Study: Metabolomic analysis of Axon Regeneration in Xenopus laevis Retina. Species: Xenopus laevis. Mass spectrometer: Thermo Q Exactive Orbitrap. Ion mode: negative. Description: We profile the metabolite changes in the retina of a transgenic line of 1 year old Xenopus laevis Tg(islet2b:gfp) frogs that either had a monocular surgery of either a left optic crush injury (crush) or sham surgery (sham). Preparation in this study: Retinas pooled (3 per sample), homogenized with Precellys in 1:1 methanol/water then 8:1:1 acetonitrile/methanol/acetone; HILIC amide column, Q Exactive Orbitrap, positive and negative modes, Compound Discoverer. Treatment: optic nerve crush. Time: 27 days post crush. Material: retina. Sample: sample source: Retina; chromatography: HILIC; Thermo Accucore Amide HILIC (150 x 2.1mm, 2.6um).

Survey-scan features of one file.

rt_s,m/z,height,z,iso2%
550,160.9752,2.4e3,-,-
553,164.8353,4.8e4,-,-
553,172.0873,4.0e4,-,-
553,180.9724,2.7e4,-,-
553,158.9777,1.9e4,-,-
553,170.8701,1.9e4,-,-
553,190.9279,1.8e4,-,-
553,208.0643,1.7e4,1,41
553,248.9605,1.1e4,-,-
553,158.8459,9.5e3,-,-
553,82.9529,9.3e3,-,-
553,180.8990,8.7e3,-,-
553,128.9585,8.4e3,-,-
553,119.0339,7.8e3,-,-
553,204.9437,7.6e3,-,-
553,226.9657,7.4e3,-,-
553,172.9935,6.7e3,-,-
553,258.9160,6.5e3,-,-
553,218.0932,6.3e3,-,-
553,127.0002,6.3e3,-,-
553,170.9435,5.9e3,-,-
553,174.9554,5.6e3,-,-
553,189.9310,5.4e3,-,-
553,166.8324,4.9e3,-,-
553,136.8621,4.4e3,-,-
553,238.9316,3.9e3,-,-
553,421.2271,3.7e3,-,-
553,184.8858,3.6e3,-,-
553,248.8871,3.6e3,-,-
553,182.8960,3.4e3,-,-
553,262.9763,2.9e3,-,-
553,137.0082,2.8e3,-,-
553,170.8325,2.7e3,-,-
553,240.9816,2.4e3,-,-
553,188.9711,2.4e3,-,-
553,158.9903,2.4e3,-,-
564,170.8701,2.0e4,-,-
564,132.8668,1.7e4,-,-
564,102.9556,1.5e4,-,-
564,92.0058,1.1e4,-,-
564,258.9161,7.2e3,-,-
564,174.9553,6.4e3,-,-
565,172.0873,3.5e4,-,-
565,180.9724,2.7e4,-,-
565,158.9777,1.8e4,1,16
565,208.0643,1.7e4,-,-
565,134.8640,1.3e4,-,-
565,248.9605,1.3e4,-,-
565,180.8990,9.7e3,-,-
565,128.9585,7.5e3,-,-
565,170.9435,7.3e3,-,-
565,208.9342,6.6e3,-,-
565,172.9935,6.4e3,-,-
565,226.9658,6.3e3,-,-
565,316.9481,5.8e3,-,-
565,119.0339,5.7e3,-,-
565,189.9310,5.0e3,-,-
565,104.9527,4.7e3,-,-
565,238.9316,3.9e3,-,-
565,126.8800,3.7e3,-,-
565,182.8961,3.7e3,-,-
565,194.9882,3.6e3,-,-
565,148.9488,3.5e3,-,-
565,119.9459,3.3e3,-,-
565,170.8325,2.6e3,-,-
565,384.9359,2.3e3,-,-
565,210.9313,2.2e3,-,-
566,172.8672,1.2e4,-,-
566,158.8459,1.1e4,-,-
566,204.9437,8.7e3,-,-
566,127.0002,8.3e3,-,-
566,166.8324,5.8e3,-,-
566,184.8859,5.0e3,-,-
566,146.9377,4.1e3,-,-
566,218.0932,4.0e3,-,-
566,421.2271,3.9e3,-,-
566,235.0835,3.3e3,-,-
566,272.9319,2.9e3,-,-
566,242.9436,2.9e3,-,-
566,187.8605,2.9e3,-,-
566,186.8830,2.8e3,-,-
566,194.9148,2.7e3,-,-
566,188.9712,2.7e3,-,-
566,326.9037,2.6e3,-,-
566,203.9468,2.3e3,-,-
566,128.8770,2.3e3,-,-
568,140.9851,3.3e3,-,-
568,196.9465,2.6e3,-,-
568,221.0527,2.4e3,-,-
571,80.9736,4.5e4,-,-
571,180.9724,2.3e4,-,-
571,158.9777,1.1e4,-,-
571,92.0058,1.1e4,-,-
577,80.9736,4.8e4,-,-
577,172.0873,4.4e4,-,-
577,180.9724,3.5e4,-,-
577,208.0643,2.6e4,-,-
577,158.9778,2.5e4,-,-
577,82.9706,1.7e4,-,-
577,174.9555,1.6e4,-,-
577,248.9606,1.3e4,-,-
577,92.0058,1.2e4,-,-
577,127.0002,1.2e4,-,-
577,119.0339,1.0e4,-,-
577,82.9529,9.2e3,-,-
577,128.9585,8.7e3,-,-
577,226.9658,7.3e3,-,-
577,172.9935,6.9e3,-,-
577,210.0614,6.4e3,-,-
577,218.0933,6.3e3,-,-
577,421.2271,5.5e3,-,-
577,235.0836,4.4e3,-,-
577,194.9882,4.1e3,-,-
583,174.9554,1.1e4,-,-
583,158.9777,9.7e3,-,-
583,172.8672,6.4e3,-,-
583,208.9341,5.1e3,-,-
583,158.8459,4.2e3,-,-
583,164.9265,3.4e3,-,-
585,164.8353,2.5e4,-,-
585,170.8701,9.5e3,-,-
585,82.9706,8.8e3,-,-
585,102.9556,6.6e3,-,-
585,119.0339,4.3e3,-,-
585,160.8428,3.8e3,-,-
585,129.9747,2.2e3,-,-
588,132.8668,1.2e4,-,-
588,127.0002,5.7e3,-,-
588,258.9160,3.7e3,-,-
588,188.9711,3.2e3,-,-
593,80.9736,1.6e4,-,-
593,82.9706,6.0e3,-,-
597,174.9554,3.0e4,-,-
597,132.8668,2.1e4,-,-
597,190.9279,2.0e4,-,-
597,248.9604,1.1e4,-,-
597,188.9711,1.1e4,-,-
597,158.9777,1.0e4,-,-
597,127.0002,9.5e3,-,-
597,105.0182,7.6e3,-,-
597,128.9585,5.7e3,-,-
597,172.9935,4.1e3,-,-
597,235.0834,3.7e3,-,-
597,194.9881,3.2e3,-,-
597,238.9316,2.6e3,-,-
598,172.0873,3.7e4,1,-
598,208.0643,1.6e4,-,-
598,210.0613,5.4e3,-,-
598,158.9902,2.7e3,-,-
600,180.9724,2.3e4,-,-
600,92.0058,1.2e4,-,-
600,132.8668,1.2e4,-,-
600,119.0339,9.5e3,-,-
600,218.0931,6.2e3,-,-
600,134.8638,6.2e3,-,-
600,104.9527,3.9e3,-,-
600,421.2270,3.6e3,-,-
600,140.9851,3.4e3,-,-
600,208.9341,3.4e3,-,-
600,232.9145,2.9e3,-,-
600,105.9593,2.5e3,-,-
600,170.8325,2.5e3,-,-
609,80.9736,1.8e4,-,-
612,174.9554,3.8e4,-,-
612,164.8353,2.8e4,-,-
612,188.9712,1.4e4,-,-
612,132.8668,1.4e4,-,-
612,248.9605,1.0e4,-,-
612,128.9585,6.5e3,-,-
612,316.9481,4.5e3,-,-
612,232.9146,2.8e3,-,-
616,180.9724,2.0e4,-,-
616,208.0643,1.8e4,-,-
616,134.8638,7.2e3,-,-
616,210.0614,6.0e3,-,-
616,256.9593,5.4e3,-,-
616,104.9527,5.1e3,-,-
616,212.9789,2.5e3,-,-
617,172.0873,3.8e4,1,-
618,204.9437,9.0e3,-,-
618,158.9902,3.1e3,-,-
620,174.9554,3.9e4,-,-
620,119.0339,1.1e4,-,-
620,242.9435,1.1e4,-,-
620,248.9605,1.1e4,-,-
620,127.0002,9.0e3,-,-
620,218.0932,6.2e3,-,-
620,128.9585,6.1e3,-,-
620,316.9481,4.2e3,-,-
620,262.9763,3.0e3,-,-
628,80.9736,3.9e4,-,-
628,82.9706,1.2e4,-,-
628,132.8667,1.2e4,-,-
629,172.0873,4.5e4,-,-
629,180.9724,2.4e4,-,-
629,190.9279,1.8e4,-,-
629,242.9435,1.3e4,-,-
629,127.0002,1.1e4,-,-
629,248.9605,1.1e4,-,-
629,128.9585,8.7e3,-,-
629,158.9777,4.8e3,-,-
629,258.9160,4.7e3,-,-
629,316.9480,3.9e3,-,-
630,330.9638,3.5e3,-,-
633,188.9712,2.9e4,-,-
633,132.8668,2.2e4,-,-
633,208.0643,2.1e4,-,-
633,134.8639,1.4e4,-,-
633,172.9935,4.0e3,-,-
633,105.9593,3.1e3,-,-
640,127.0002,1.1e4,-,-
641,82.9707,2.8e4,-,-
641,180.9724,2.1e4,-,-
641,119.0339,1.8e4,-,-
641,248.9605,9.7e3,-,-
641,235.0836,5.5e3,-,-
641,105.9593,4.8e3,-,-
641,158.9903,2.5e3,-,-
647,172.0873,2.7e4,-,-
647,174.9554,2.6e4,-,-
647,208.0643,1.5e4,-,-
647,119.0339,1.3e4,-,-
647,134.8639,8.1e3,-,-
647,105.9592,3.0e3,-,-
654,132.8668,3.3e4,-,-
654,105.0182,2.9e4,-,-
654,80.9736,2.8e4,-,-
654,208.0643,2.7e4,-,-
654,134.8639,2.1e4,-,-
654,127.0002,1.8e4,-,-
654,421.2270,1.4e4,-,-
654,119.0339,1.2e4,-,-
654,248.9605,9.0e3,-,-
658,172.0873,3.3e4,-,-
658,132.8668,2.3e4,-,-
658,134.8639,1.7e4,-,-
658,119.0339,9.0e3,-,-
667,172.0873,3.7e4,-,-
667,132.8668,2.2e4,-,-
667,127.0002,1.5e4,-,-
667,82.9528,8.7e3,-,-
667,128.9585,7.5e3,-,-
667,210.0613,6.9e3,-,-
667,105.9591,5.7e3,-,-
669,174.9554,3.6e4,-,-
669,82.9706,2.8e4,-,-
669,190.9279,2.4e4,-,-
669,119.0339,2.0e4,-,-
669,204.9437,1.8e4,-,-
669,94.9893,1.3e4,-,-
669,421.2270,1.1e4,1,-
669,134.8637,1.0e4,-,-
669,158.8459,1.0e4,-,-
669,242.9435,7.8e3,-,-
669,258.9160,6.7e3,-,-
669,218.9595,6.5e3,-,-
669,186.8830,5.5e3,-,-
669,194.9882,5.4e3,-,-
669,218.0932,4.9e3,-,-
669,235.0836,4.7e3,-,-
669,272.9318,4.5e3,-,-
669,107.9927,3.8e3,-,-
669,96.9864,3.7e3,-,-
669,84.9499,3.6e3,-,-
669,170.9435,3.6e3,-,-
669,137.0082,3.3e3,-,-
669,209.0677,2.7e3,-,-
669,94.9239,2.3e3,-,-
669,158.9901,2.3e3,-,-
674,132.8668,2.6e4,-,-
674,208.0643,2.3e4,-,-
674,127.0002,1.5e4,-,-
674,248.9605,9.2e3,-,-
674,128.9585,8.6e3,-,-
674,134.8650,8.6e3,-,-
678,172.0873,3.6e4,-,-
678,134.8638,1.4e4,-,-
678,127.0002,1.3e4,-,-
678,248.9605,8.5e3,-,-
678,105.9592,7.7e3,-,-
678,235.0835,5.4e3,-,-
681,105.0181,1.7e4,-,-
687,195.8107,1.3e4,-,-
687,199.8045,8.9e3,-,-
689,105.9592,7.3e3,-,-
691,180.9722,5.9e3,-,-
692,102.9556,1.9e4,-,-
692,92.0058,1.9e4,-,-
692,119.0339,1.8e4,-,-
692,174.9554,1.5e4,-,-
692,190.9279,1.4e4,-,-
692,84.9499,1.0e4,-,-
692,188.9712,1.0e4,-,-
692,248.9605,9.7e3,-,-
692,128.9585,9.6e3,-,-
692,204.9437,9.3e3,-,-
692,107.9927,5.0e3,-,-
692,158.9775,2.3e3,-,-
692,196.9465,2.2e3,-,-
694,134.8638,1.7e4,-,-
694,208.9342,1.4e4,-,-
694,160.8428,1.2e4,-,-
697,82.9706,5.4e3,-,-
698,82.9529,3.7e4,-,-
698,80.9736,3.5e4,-,-
698,158.8458,3.0e4,-,-
698,105.0181,2.6e4,-,-
698,174.9554,2.4e4,-,-
698,180.9723,2.0e4,-,-
698,170.8701,1.7e4,-,-
698,127.0002,1.7e4,-,-
698,180.8990,9.5e3,-,-
698,248.9605,9.2e3,-,-
698,92.0058,7.9e3,-,-
698,128.9585,7.7e3,-,-
698,421.2268,5.4e3,-,-
698,170.8325,5.4e3,-,-
698,92.9267,4.5e3,-,-
698,172.8295,4.5e3,-,-
698,104.9527,4.2e3,-,-
698,256.9593,4.0e3,-,-
698,238.9316,3.8e3,-,-
698,202.9870,3.7e3,-,-
699,134.8639,3.8e4,-,-
699,161.8415,2.1e4,-,-
699,159.8443,1.2e4,-,-
699,210.9313,8.3e3,-,-
699,164.9265,7.4e3,-,-
699,242.9435,4.8e3,-,-
699,168.8355,4.3e3,-,-
699,119.9459,3.9e3,-,-
699,286.9121,3.9e3,-,-
699,140.9118,3.8e3,-,-
699,209.9338,3.3e3,-,-
701,154.8976,2.2e3,-,-
703,158.8459,4.0e4,-,-
703,187.8604,2.9e4,1,59
703,134.8649,2.7e4,-,-
703,166.8324,2.0e4,-,-
703,163.8387,1.7e4,-,-
703,201.8016,1.7e4,-,-
703,255.8222,1.6e4,-,-
703,257.8193,1.6e4,-,-
703,180.9724,1.5e4,-,-
703,184.8859,8.4e3,-,-
703,259.8163,6.3e3,-,-
703,170.9435,6.0e3,-,-
703,136.8609,5.1e3,-,-
703,138.8592,3.4e3,-,-
703,191.8545,2.6e3,-,-
703,157.8716,2.4e3,-,-
704,92.0058,1.9e4,-,-
704,119.0339,1.6e4,-,-
704,102.9556,1.5e4,-,-
704,94.9893,9.8e3,-,-
704,172.8672,9.1e3,-,-
704,93.0067,7.2e3,-,-
704,96.9864,3.4e3,-,-
704,96.9589,2.3e3,-,-
707,92.9268,8.0e3,-,-
707,94.9238,3.6e3,-,-
716,134.8639,3.8e4,-,-
716,84.9499,3.2e4,-,-
716,134.8650,2.1e4,-,-
716,93.0067,7.5e3,-,-
716,286.0811,5.0e3,1,-
717,212.9788,5.6e3,-,-
717,344.9794,3.7e3,-,-
718,189.8575,4.6e4,-,-
718,136.8621,3.7e4,-,-
718,218.0932,3.5e4,1,-
718,201.8016,3.4e4,-,-
718,166.8324,3.3e4,-,-
718,257.8193,2.9e4,-,-
718,180.9724,2.8e4,-,-
718,170.8701,2.5e4,-,-
718,255.8222,2.5e4,-,-
718,190.9279,2.4e4,-,-
718,204.9437,1.8e4,-,-
718,174.9554,1.7e4,-,-
718,193.8151,1.7e4,-,-
718,172.8672,1.6e4,-,-
718,127.0002,1.5e4,-,-
718,128.9586,1.5e4,-,-
718,136.8609,1.4e4,-,-
718,248.9606,1.4e4,-,-
718,155.8733,1.2e4,-,-
718,188.9712,9.7e3,-,-
718,184.8859,9.3e3,-,-
718,135.9700,9.1e3,-,-
718,259.8164,9.0e3,-,-
718,219.8551,8.9e3,-,-
718,194.9882,8.0e3,-,-
718,208.9343,7.0e3,-,-
718,221.8522,7.0e3,-,-
718,167.9310,6.8e3,-,-
718,191.8546,6.7e3,-,-
718,140.9118,6.7e3,-,-
718,170.9435,6.5e3,-,-
718,200.1188,6.2e3,-,-
